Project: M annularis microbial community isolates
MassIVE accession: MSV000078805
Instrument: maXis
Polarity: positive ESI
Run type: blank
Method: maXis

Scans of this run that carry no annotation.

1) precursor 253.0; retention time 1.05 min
185.9; 69
198.9; 207
199.9; 77
216.9; 360
217.9; 70
230.9; 78
235.0; 999
235.9; 137
237.0; 110
253.0; 211

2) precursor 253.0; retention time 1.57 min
196.9; 84
198.9; 516
199.9; 61
203.9; 65
216.9; 704
218.9; 77
235.0; 999
236.0; 87
237.0; 61
253.0; 330

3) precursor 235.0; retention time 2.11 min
158.9; 89
163.4; 85
163.5; 81
190.9; 83
198.9; 324
213.9; 136
214.4; 103
216.9; 264
225.7; 81
235.0; 999

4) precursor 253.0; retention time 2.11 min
198.9; 380
214.9; 168
216.9; 390
217.9; 119
230.9; 113
235.0; 999
235.9; 175
236.9; 133
240.9; 112
253.0; 419

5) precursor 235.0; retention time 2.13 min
158.9; 207
168.9; 90
173.9; 115
191.9; 157
198.9; 199
200.9; 102
214.9; 79
216.9; 215
232.9; 88
235.0; 999

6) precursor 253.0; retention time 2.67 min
198.9; 632
199.9; 113
212.9; 127
216.9; 489
218.9; 87
230.9; 144
232.9; 117
235.0; 999
237.0; 135
253.0; 306

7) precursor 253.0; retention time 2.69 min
198.9; 428
199.9; 117
216.4; 100
216.9; 601
230.9; 106
235.0; 999
236.0; 225
236.9; 213
248.9; 138
253.0; 332

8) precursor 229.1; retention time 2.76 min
121.0; 62
176.0; 75
189.5; 59
190.0; 62
194.9; 82
197.0; 62
200.9; 63
212.9; 99
220.2; 64
229.1; 999

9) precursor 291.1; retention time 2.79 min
129.0; 172
147.0; 234
205.1; 221
205.1; 102
223.1; 124
245.1; 260
263.1; 394
265.9; 95
281.1; 121
291.1; 999

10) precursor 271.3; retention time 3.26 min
158.9; 51
183.2; 96
202.0; 50
234.4; 59
234.5; 55
235.0; 75
240.2; 999
241.2; 115
254.3; 90
271.3; 884

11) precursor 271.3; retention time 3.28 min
97.1; 62
109.1; 109
176.9; 42
183.2; 81
228.9; 47
240.2; 999
240.3; 42
241.2; 88
254.2; 255
271.3; 717

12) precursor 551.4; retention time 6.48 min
369.4; 65
432.8; 73
465.2; 130
517.3; 68
551.3; 44
551.4; 999

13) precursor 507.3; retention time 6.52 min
155.1; 101
243.1; 70
338.9; 56
381.2; 53
389.9; 65
398.9; 64
422.2; 54
444.8; 54
488.7; 59
507.3; 999

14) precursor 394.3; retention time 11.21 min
134.1; 198
159.0; 130
207.0; 87
240.9; 80
322.3; 210
323.3; 60
394.3; 64
394.3; 62
394.3; 999

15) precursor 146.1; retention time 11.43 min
104.0; 999
106.0; 296
106.0; 78
122.0; 637
124.0; 506
125.0; 92
126.0; 81
132.0; 516
134.0; 304
146.1; 288

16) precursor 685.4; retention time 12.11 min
579.8; 73
683.4; 46
683.5; 39
685.2; 40
685.3; 75
685.4; 999

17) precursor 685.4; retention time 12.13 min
167.1; 57
642.7; 55
683.4; 38
683.5; 60
685.2; 82
685.3; 39
685.4; 999
